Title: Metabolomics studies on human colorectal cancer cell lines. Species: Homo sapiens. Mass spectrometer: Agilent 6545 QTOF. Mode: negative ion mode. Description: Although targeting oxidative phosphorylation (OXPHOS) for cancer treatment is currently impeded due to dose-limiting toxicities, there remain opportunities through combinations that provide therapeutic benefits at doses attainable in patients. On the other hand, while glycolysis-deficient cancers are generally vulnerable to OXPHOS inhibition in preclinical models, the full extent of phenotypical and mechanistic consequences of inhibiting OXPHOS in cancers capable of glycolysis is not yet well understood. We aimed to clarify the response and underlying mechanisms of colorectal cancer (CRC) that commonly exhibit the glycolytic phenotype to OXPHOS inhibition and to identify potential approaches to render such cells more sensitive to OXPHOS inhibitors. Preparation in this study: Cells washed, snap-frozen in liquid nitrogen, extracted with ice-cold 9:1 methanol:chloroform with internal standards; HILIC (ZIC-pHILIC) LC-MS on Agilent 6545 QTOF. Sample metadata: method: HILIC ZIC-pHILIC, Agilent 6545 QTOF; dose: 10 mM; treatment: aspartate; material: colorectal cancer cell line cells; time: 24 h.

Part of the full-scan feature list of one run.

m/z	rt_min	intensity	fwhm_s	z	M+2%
313.930	19.22	5.4e3	37	-	-
258.940	19.22	4.8e3	57	-	-
391.907	19.22	2.8e3	32	-	-
238.996	19.22	2.7e3	7	-	-
173.974	19.23	9.0e3	43	-	-
310.901	19.23	6.2e3	42	-	-
214.914	19.23	2.8e3	44	-	-
292.911	19.24	5.9e3	33	-	-
275.088	19.24	5.1e3	14	-	-
440.131	19.24	3.3e3	16	1	-
370.869	19.24	2.9e3	18	-	-
135.985	19.24	2.3e3	109	-	-
160.962	19.24	2.3e3	20	-	-
234.923	19.26	7.1e3	33	-	-
281.002	19.26	2.7e3	164	-	-
155.962	19.27	6.2e3	44	-	-
275.108	19.27	2.2e3	11	-	-
292.891	19.28	1.1e4	38	-	-
156.947	19.28	8.2e3	42	-	-
194.906	19.29	3.4e3	32	-	-
594.961	19.29	2.3e3	145	-	-
306.096	19.30	3.2e3	23	-	-
260.025	19.31	2.7e3	9	-	-
146.041	19.31	2.6e3	76	-	-
196.903	19.31	2.5e3	35	-	-
325.183	19.31	2.2e3	69	-	-
326.030	19.31	2.2e3	35	-	-
352.097	19.32	4.4e3	26	-	-
603.986	19.32	2.2e3	6	-	-
257.926	19.33	2.5e3	9	-	-
137.987	19.33	2.3e3	28	-	-
234.925	19.35	6.7e3	3	-	-
238.978	19.35	4.7e3	39	-	-
313.951	19.35	3.3e3	26	-	-
425.080	19.36	4.0e3	20	-	-
77.981	19.36	3.2e3	279	-	-
137.936	19.36	2.8e3	46	-	-
402.010	19.36	2.7e3	21	-	-
293.891	19.37	3.2e3	33	-	-
155.947	19.38	1.2e4	45	-	-
331.000	19.38	2.2e3	30	-	-
421.065	19.39	8.6e3	28	-	-
417.095	19.40	6.2e3	27	-	-
234.923	19.40	5.6e3	9	-	-
233.020	19.40	2.8e3	79	-	-
132.923	19.40	2.1e3	7	-	-
238.995	19.41	2.5e3	18	-	-
418.075	19.42	3.1e3	72	-	-
371.538	19.44	5.7e3	20	2	-
120.053	19.44	5.0e3	11	-	-
61.999	19.45	8.3e3	40	-	-
744.082	19.45	5.2e3	20	-	-
130.993	19.45	4.1e3	118	-	-
170.997	19.45	2.5e3	45	-	-
394.997	19.45	2.4e3	20	-	-
194.939	19.45	2.2e3	17	-	-
189.031	19.48	2.6e3	32	-	-
257.031	19.49	2.9e3	9	-	-
299.010	19.49	2.8e3	30	-	-
298.989	19.50	4.9e3	32	-	-
307.002	19.53	3.0e3	23	-	-
603.986	19.54	2.1e3	5	-	-
132.030	19.55	2.7e3	22	-	-
311.168	19.55	2.6e3	36	-	-
201.055	19.56	9.2e3	24	-	-
316.998	19.56	3.0e3	34	-	-
88.013	19.56	2.7e3	11	-	-
305.067	19.56	2.2e3	22	-	-
221.029	19.57	9.5e3	31	-	-
223.064	19.57	5.2e3	25	-	-
120.053	19.57	4.1e3	17	-	-
305.011	19.57	2.2e3	23	-	-
205.052	19.58	9.9e3	30	1	-
241.030	19.58	9.6e3	24	-	-
155.081	19.58	2.4e3	28	-	-
360.143	19.59	1.1e4	22	-	-
85.030	19.59	8.9e3	25	-	-
159.030	19.59	7.1e3	24	-	-
141.034	19.59	7.1e3	26	-	-
560.899	19.59	4.7e3	4	-	-
85.041	19.59	4.4e3	26	-	-
97.042	19.59	3.9e3	24	-	-
118.051	19.59	3.3e3	28	-	-
306.096	19.59	3.1e3	15	-	-
73.041	19.59	2.3e3	25	-	-
421.088	19.61	3.2e3	10	-	-
97.030	19.62	7.1e3	24	-	-
361.006	19.62	6.0e3	22	-	-
241.051	19.62	5.2e3	25	-	-
205.069	19.62	4.9e3	28	-	-
71.024	19.62	3.8e3	28	-	-
89.025	19.62	3.7e3	26	-	-
361.028	19.62	3.1e3	21	-	-
381.100	19.62	2.2e3	19	-	-
215.032	19.63	6.3e3	28	-	-
242.052	19.63	4.2e3	35	-	-
215.050	19.63	3.2e3	32	-	-
204.056	19.63	3.1e3	32	-	-
239.158	19.63	2.7e3	86	-	-
231.004	19.63	2.4e3	30	-	-
